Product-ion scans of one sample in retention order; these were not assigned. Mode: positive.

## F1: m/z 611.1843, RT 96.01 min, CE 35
mz,intensity
221.0058,7
267.0525,19
267.9894,4
281.0800,11
355.1127,100
356.1483,34
371.1379,6
577.2194,4
592.5114,7
593.4468,6

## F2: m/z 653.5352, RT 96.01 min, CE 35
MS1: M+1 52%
mz,intensity
271.1778,14
273.1266,8
401.1475,6
403.4293,12
443.3736,5
521.2516,10
523.4459,7
589.8098,4
592.7598,6
593.5242,14
599.5682,8
617.6606,9
635.0856,54
635.6963,100

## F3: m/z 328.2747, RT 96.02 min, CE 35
mz,intensity
97.0368,5
128.9891,8
130.0009,5
143.0048,6
199.0660,5
212.9741,8
214.0860,5
227.0893,7
228.2094,5
249.1864,7
291.3326,5
292.3063,5
309.2695,69
310.2763,100

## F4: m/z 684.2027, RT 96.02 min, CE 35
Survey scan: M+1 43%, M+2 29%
mz,intensity
221.2103,6
280.8848,5
325.1227,4
341.0726,39
342.0887,4
355.1093,17
429.0939,100
430.1074,27
446.2189,4
601.7485,5
640.7246,4
649.4268,4
666.5917,12
667.6035,13

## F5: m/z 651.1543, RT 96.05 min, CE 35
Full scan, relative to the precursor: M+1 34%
mz,intensity
271.1176,100
433.2189,7
519.2391,64
565.1922,7
591.5338,4
632.5126,12
633.4205,16

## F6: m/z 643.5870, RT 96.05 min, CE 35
mz,intensity
372.1905,11
373.0866,17
391.4459,14
473.3809,11
513.3444,20
531.3646,12
555.5280,17
583.5177,16
597.1646,14
597.8057,16
599.6254,12
624.5819,30
625.4774,100
626.5831,20

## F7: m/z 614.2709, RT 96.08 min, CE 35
mz,intensity
269.0954,20
356.2042,29
357.1741,55
358.1252,57
359.1556,35
373.1761,23
564.4317,18
567.5389,24
578.7692,20
581.3359,23
583.5488,27
595.4803,95
596.4537,100
597.3881,33

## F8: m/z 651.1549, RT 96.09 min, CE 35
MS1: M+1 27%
mz,intensity
271.1353,100
403.2340,3
433.3088,7
475.2316,6
519.1443,62
564.7980,3
591.4092,5
619.6174,3
632.5054,13
633.4750,15

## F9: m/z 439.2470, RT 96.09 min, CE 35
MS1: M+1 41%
mz,intensity
267.1584,7
323.2040,15
349.3302,7
351.3972,14
361.3047,10
379.3822,100
381.2672,9
393.0110,14
395.3602,24
403.3078,7
407.3503,7
411.4487,8
420.4448,31
421.3581,47

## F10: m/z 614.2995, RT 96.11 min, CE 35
mz,intensity
268.0449,20
269.1360,16
355.1992,14
356.0335,25
357.1170,61
358.1803,37
359.1614,37
485.2507,16
509.6135,20
539.6209,14
553.4544,16
595.4282,100
596.5811,86
597.4957,42

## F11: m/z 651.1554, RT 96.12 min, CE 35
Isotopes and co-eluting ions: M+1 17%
mz,intensity
271.1478,100
433.0917,7
475.2415,3
501.2927,3
519.2209,54
565.3410,4
590.6197,3
591.4798,4
632.6146,8
633.5829,14

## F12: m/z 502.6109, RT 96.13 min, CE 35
mz,intensity
355.2607,4
359.2749,4
364.2865,4
426.4553,4
439.3536,4
444.2858,6
445.3972,4
453.3059,6
458.5294,7
459.3910,4
470.1981,8
471.2781,6
484.5903,43
485.4472,100

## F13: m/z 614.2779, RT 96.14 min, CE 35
mz,intensity
271.0057,19
354.9398,19
356.1829,49
357.1805,59
358.1479,78
359.1898,52
485.4402,22
553.4084,27
567.4577,36
568.5262,23
569.5169,18
595.3989,100
596.4700,70
597.4501,32

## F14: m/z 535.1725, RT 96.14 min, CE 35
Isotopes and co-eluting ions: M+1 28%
mz,intensity
229.0930,19
318.9610,16
403.1801,20
405.2303,17
447.2635,21
461.4462,16
475.4777,33
476.7004,21
477.5513,47
489.4628,23
498.7244,24
503.3994,25
516.4015,96
517.4412,100

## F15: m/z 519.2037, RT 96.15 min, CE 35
mz,intensity
271.1686,4
371.2646,100
372.2611,7
501.4628,5

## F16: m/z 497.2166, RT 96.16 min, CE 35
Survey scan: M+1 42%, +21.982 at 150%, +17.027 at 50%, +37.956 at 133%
mz,intensity
149.0249,60
166.9465,18
184.1277,16
248.9760,80
325.3183,14
331.0137,29
349.1824,57
367.3559,15
423.2682,13
436.9780,30
455.5350,16
465.5153,13
478.4301,100
479.4068,84

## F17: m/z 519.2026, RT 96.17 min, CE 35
mz,intensity
271.2348,3
371.2600,100
372.2873,7
500.5870,3
501.4710,6

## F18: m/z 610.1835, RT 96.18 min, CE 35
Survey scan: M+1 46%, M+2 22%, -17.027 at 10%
mz,intensity
221.1037,5
267.1022,20
281.1533,8
355.1118,100
370.9943,4
549.5508,4
577.0983,4
591.5240,10
592.6573,4

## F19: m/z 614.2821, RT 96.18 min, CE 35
mz,intensity
355.1664,22
356.2048,44
357.1431,55
358.0931,46
359.1541,33
485.3604,14
553.4022,20
555.4442,13
567.4537,14
568.5219,22
569.4311,13
595.4167,100
596.5941,89
597.4623,24

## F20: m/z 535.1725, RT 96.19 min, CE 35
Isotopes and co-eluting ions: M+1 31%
mz,intensity
229.2375,13
363.4324,13
403.4199,12
450.3378,10
474.4531,18
475.4583,31
476.4417,30
477.4261,24
489.4283,10
498.2401,10
499.4559,19
503.2232,13
516.4937,64
517.4178,100

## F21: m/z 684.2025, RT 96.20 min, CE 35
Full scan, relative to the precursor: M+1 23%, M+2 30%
mz,intensity
341.1547,44
355.1212,26
429.1335,100
451.4397,6
473.3632,7
553.4163,8
597.4547,8
601.4541,7
623.5208,8
638.3171,6
642.6212,5
653.4327,6
665.6664,41
666.6450,12

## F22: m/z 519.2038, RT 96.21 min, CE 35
mz,intensity
271.0844,4
371.2356,100
372.3389,8
500.4249,3
501.3823,6

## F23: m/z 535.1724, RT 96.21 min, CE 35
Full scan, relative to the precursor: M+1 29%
mz,intensity
337.3276,16
461.4722,17
473.4398,26
474.7012,33
475.6677,39
476.5093,27
477.4377,54
489.2716,25
491.5157,20
499.5449,19
502.5026,15
503.2432,17
516.4903,98
517.4801,100

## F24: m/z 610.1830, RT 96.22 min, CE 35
mz,intensity
221.1301,5
267.0868,23
281.1646,9
355.1488,100
370.8987,6
549.5842,4
591.4108,10
592.4949,4

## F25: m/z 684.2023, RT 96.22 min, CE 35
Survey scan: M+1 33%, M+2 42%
mz,intensity
341.1221,66
355.2688,31
358.7909,11
428.4849,12
429.1699,100
475.5307,11
537.6179,14
597.3378,13
609.0557,13
609.7925,17
623.6514,11
651.7147,16
665.5886,61
666.6026,17

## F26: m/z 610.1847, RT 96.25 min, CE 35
mz,intensity
221.1494,6
267.0304,21
281.1581,13
285.0092,3
355.1003,100
371.0235,4
549.4225,4
563.5137,3
591.4582,10
592.4935,6

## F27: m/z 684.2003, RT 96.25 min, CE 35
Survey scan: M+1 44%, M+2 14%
mz,intensity
325.2703,12
341.1725,49
355.0224,32
381.2405,9
429.0529,100
439.2820,9
491.3913,9
521.4927,8
581.3124,9
595.4656,10
597.4584,10
637.6102,10
665.5903,44
666.5218,23

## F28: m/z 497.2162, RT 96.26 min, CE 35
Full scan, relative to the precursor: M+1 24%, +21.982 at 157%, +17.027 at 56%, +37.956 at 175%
mz,intensity
149.0712,85
166.9994,16
184.0133,18
249.0104,96
331.1790,26
349.0818,100
423.2251,23
437.2867,18
439.4874,16
451.2645,12
453.3351,10
465.2671,23
478.4446,85
479.3387,95

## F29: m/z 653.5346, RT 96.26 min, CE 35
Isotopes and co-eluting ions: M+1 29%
mz,intensity
271.1598,7
272.2179,6
273.1479,5
383.2678,7
387.2848,6
403.3259,8
521.2938,11
523.2631,5
593.3735,9
599.7376,5
607.3898,7
621.5568,6
634.9429,28
635.6280,100

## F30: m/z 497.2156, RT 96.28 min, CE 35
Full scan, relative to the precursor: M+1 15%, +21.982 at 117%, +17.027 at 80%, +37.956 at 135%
mz,intensity
149.0460,83
166.9438,21
183.9974,22
249.0038,59
325.1865,14
331.1006,45
349.0854,88
437.3836,13
438.3386,14
439.2233,14
450.4169,12
465.2900,19
478.4452,100
479.5323,76

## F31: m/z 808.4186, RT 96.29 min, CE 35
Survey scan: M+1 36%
mz,intensity
500.5256,36
501.4199,22
540.5098,15
558.4470,41
594.5035,14
612.5668,45
630.5953,21
669.5687,14
687.5836,26
715.5445,24
733.4779,25
746.7055,32
772.6317,15
790.4308,100

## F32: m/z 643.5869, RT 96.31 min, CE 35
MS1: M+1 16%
mz,intensity
283.3395,11
392.3705,11
407.2805,11
409.3692,11
425.0961,13
455.4434,11
513.3032,17
581.5430,19
582.6365,11
583.5600,15
597.0123,18
599.5989,26
625.2130,100
626.0435,39

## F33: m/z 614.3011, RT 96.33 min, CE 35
mz,intensity
281.0652,16
283.3431,18
356.1383,43
357.1403,81
358.1471,43
359.2457,29
525.2496,17
539.4556,20
553.5937,31
554.7343,25
567.4908,20
595.5065,100
596.5802,61
597.5439,46

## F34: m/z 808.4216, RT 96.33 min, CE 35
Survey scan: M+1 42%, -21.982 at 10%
mz,intensity
500.4355,31
501.5162,23
558.5173,43
568.5765,22
584.3051,14
612.4708,48
630.5815,22
687.5433,24
715.4009,23
733.4423,41
746.6061,19
772.4680,23
789.8322,21
790.6293,100

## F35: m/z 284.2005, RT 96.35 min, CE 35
mz,intensity
129.9109,28
156.0894,32
157.0474,100
158.0502,12
182.0993,8
184.0798,10
185.1808,16
186.1146,24
199.1079,16
200.1879,26
242.2884,8
256.3026,64
266.1883,44
267.1325,10

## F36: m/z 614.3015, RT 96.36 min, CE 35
mz,intensity
283.2249,26
355.1878,22
356.2174,45
357.1803,100
358.1870,42
359.1583,28
483.2922,21
553.5079,20
567.5026,40
568.5844,22
569.7387,22
595.5628,98
596.5350,92
597.4722,67

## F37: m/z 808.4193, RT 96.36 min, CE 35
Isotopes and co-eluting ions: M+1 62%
mz,intensity
483.2613,13
500.3445,20
501.4136,18
558.4923,61
584.4245,13
612.5739,49
630.4968,29
669.6057,17
687.4504,23
715.5747,31
733.5280,25
746.7318,16
789.4040,26
790.5025,100

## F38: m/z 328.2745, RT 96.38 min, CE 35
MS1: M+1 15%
mz,intensity
96.8607,5
129.0147,5
199.0960,10
200.0953,5
213.0972,7
214.1303,5
227.1646,7
228.1694,7
249.1598,6
250.2634,7
268.1620,5
285.3372,7
309.2808,61
310.2529,100

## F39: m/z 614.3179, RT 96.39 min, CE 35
mz,intensity
324.8704,15
356.0429,29
357.1738,67
358.2068,28
359.0894,24
413.2761,20
483.1396,19
553.5851,38
555.4830,17
564.5707,22
568.5734,30
595.5255,100
596.5082,89
597.4067,54

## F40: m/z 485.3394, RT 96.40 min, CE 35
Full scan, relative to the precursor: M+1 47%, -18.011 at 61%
mz,intensity
341.2919,18
343.2746,25
345.3018,17
357.3079,22
359.3309,43
373.4368,17
386.2572,16
387.3998,33
429.4875,21
439.2845,18
453.2801,29
457.5285,62
466.8124,33
467.4995,100

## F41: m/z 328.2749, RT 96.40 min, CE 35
mz,intensity
142.9130,8
198.2273,10
199.1264,15
213.0718,8
227.1717,9
228.2094,9
249.2403,9
250.1328,7
284.2641,10
285.2421,17
286.2263,7
299.2503,7
309.2564,87
310.2540,100

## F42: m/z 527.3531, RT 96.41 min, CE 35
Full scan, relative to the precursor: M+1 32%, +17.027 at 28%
mz,intensity
365.2103,10
369.3753,11
399.2958,16
412.3661,9
439.4449,10
467.4145,100
470.5682,12
471.3939,16
481.5328,12
484.7485,13
485.5399,71
495.2369,9
498.5628,17
509.4535,53

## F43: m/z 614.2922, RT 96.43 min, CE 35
mz,intensity
283.3010,15
295.2233,17
355.1658,16
356.1749,22
357.1095,50
358.0963,45
358.9506,36
551.5087,20
554.4524,21
567.7484,14
569.6078,16
595.4800,100
596.6153,80
597.5580,38

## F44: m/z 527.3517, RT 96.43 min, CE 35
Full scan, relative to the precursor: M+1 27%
mz,intensity
341.3696,10
398.4301,13
399.2373,17
400.2740,10
401.4247,9
427.3077,13
428.4412,12
439.2333,19
467.3492,100
484.7422,20
485.4642,68
498.5779,20
499.4788,20
509.5668,47

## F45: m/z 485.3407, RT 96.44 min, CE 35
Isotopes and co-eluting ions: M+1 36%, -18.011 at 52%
mz,intensity
259.2099,17
331.2738,13
343.2833,19
357.2241,20
359.1744,54
373.3770,19
383.3198,15
386.4230,22
387.3412,34
429.0888,16
439.4937,14
453.1566,25
457.4303,48
467.3285,100

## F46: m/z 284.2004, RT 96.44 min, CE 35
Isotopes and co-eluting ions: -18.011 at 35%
mz,intensity
129.9381,29
156.1077,38
157.0489,100
158.0723,11
168.1431,13
170.0607,10
184.1313,10
185.0600,15
186.0893,26
199.0943,15
200.1808,25
256.2101,65
266.2360,50
267.1187,11

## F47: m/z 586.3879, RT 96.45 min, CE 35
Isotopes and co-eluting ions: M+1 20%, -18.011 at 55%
mz,intensity
395.3125,8
488.5066,10
508.5549,9
525.8263,27
526.4962,64
539.4869,8
542.4203,8
544.5395,25
550.6526,20
554.3898,10
557.1793,10
567.4688,29
568.5315,100
569.3882,11

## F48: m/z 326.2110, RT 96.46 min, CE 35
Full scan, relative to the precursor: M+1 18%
mz,intensity
182.1647,10
184.1097,10
198.0385,100
212.0534,8
226.0829,16
227.1108,17
240.1419,18
266.1310,22
268.2086,10
282.3315,9
283.2263,42
284.2245,57
298.2657,21
308.2636,55

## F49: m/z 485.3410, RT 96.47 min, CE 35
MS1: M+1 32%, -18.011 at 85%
mz,intensity
273.2436,15
343.2592,28
345.2782,23
355.4148,19
357.2878,24
359.3444,55
369.3436,15
373.3497,23
386.2757,19
387.3321,44
401.3541,18
429.4105,22
453.3270,22
467.4694,100

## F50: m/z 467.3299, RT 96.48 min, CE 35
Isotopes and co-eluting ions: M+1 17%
mz,intensity
257.1412,26
271.1883,23
325.2680,24
355.3285,31
367.2648,22
368.3273,43
369.3060,92
382.3176,27
383.3888,80
397.2734,26
407.2092,26
409.3855,22
439.4872,56
449.4326,100

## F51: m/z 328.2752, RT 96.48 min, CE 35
mz,intensity
129.0676,7
198.1608,8
199.1035,13
213.1146,7
214.2392,6
227.1820,6
228.1634,8
249.2077,9
284.1783,9
285.2529,9
286.3028,9
292.3426,6
309.2635,58
310.2724,100

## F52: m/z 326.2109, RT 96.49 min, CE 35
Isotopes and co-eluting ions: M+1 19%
mz,intensity
182.1280,9
184.1496,10
198.0198,100
212.0523,9
226.1273,17
227.0488,18
240.1643,21
266.1583,18
268.1949,9
282.2440,8
283.2145,49
284.2499,61
298.3016,18
308.1895,49

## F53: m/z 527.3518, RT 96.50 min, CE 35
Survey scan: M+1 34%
mz,intensity
357.3527,9
383.2820,13
398.2786,11
399.4153,12
400.2990,9
467.4015,100
470.5365,11
471.4907,14
484.7820,19
485.5047,55
498.5078,19
499.5332,17
508.5392,58
509.4361,48

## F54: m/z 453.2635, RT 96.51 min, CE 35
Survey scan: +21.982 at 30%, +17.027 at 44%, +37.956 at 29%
mz,intensity
187.1753,4
211.2259,5
243.0886,56
257.2221,13
263.2952,7
311.2990,7
343.2753,3
354.4013,3
393.3084,5
395.2455,4
407.3512,5
420.6613,10
421.4249,36
435.3152,100

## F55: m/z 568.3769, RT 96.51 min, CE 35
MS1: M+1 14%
mz,intensity
296.1624,12
424.4050,17
439.8447,13
440.5026,12
452.4357,14
507.8271,32
508.5711,79
509.4846,32
512.4012,15
524.4524,16
526.4199,100
532.5156,18
549.4947,93
550.5430,83

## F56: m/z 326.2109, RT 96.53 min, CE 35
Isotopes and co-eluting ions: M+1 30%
mz,intensity
182.0726,10
184.0781,9
198.0222,100
212.1031,9
226.0989,18
227.1578,20
228.0729,9
240.2071,17
266.2314,16
268.2379,11
283.2256,47
284.2366,59
298.3333,17
308.2747,54

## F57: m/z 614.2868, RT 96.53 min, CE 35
mz,intensity
268.9834,25
283.1730,23
355.2186,29
356.1871,56
357.2101,68
358.2061,34
359.1310,37
553.4433,23
567.4629,21
569.4532,21
582.7962,19
595.4041,100
596.4925,75
597.4088,42

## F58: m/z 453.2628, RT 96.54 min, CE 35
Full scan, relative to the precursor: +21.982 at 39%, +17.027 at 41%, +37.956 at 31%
mz,intensity
211.2087,6
215.1292,4
243.0237,63
255.2200,3
257.1074,16
263.2575,6
311.0862,5
354.2996,4
393.3016,8
407.3100,4
420.6719,11
421.3164,37
434.4854,13
435.3372,100

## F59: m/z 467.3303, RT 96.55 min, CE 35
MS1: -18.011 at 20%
mz,intensity
271.1965,18
325.2173,20
339.2483,21
341.3430,33
355.3221,36
368.2424,22
369.3248,68
382.2763,22
383.3758,56
407.4536,24
411.4639,18
439.4473,63
448.3155,25
449.3785,100

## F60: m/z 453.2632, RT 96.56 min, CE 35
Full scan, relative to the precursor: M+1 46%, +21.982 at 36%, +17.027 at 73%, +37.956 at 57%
mz,intensity
211.1056,4
215.1578,3
243.0367,53
257.0938,15
263.2613,6
313.2742,4
393.3538,6
395.3457,3
403.3673,4
407.4169,4
417.4058,4
420.3571,6
421.3571,37
435.2664,100

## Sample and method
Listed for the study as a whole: Petroselinum crispum, blank sample
Instrument: LTQ-FT (Thermo Fisher Scientific)
Run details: tissue: root; treatment: cultivation shelf grown; cultivar: Paramount; organism: Petroselinum crispum
Project: LC-MS analysis of parsley
Repository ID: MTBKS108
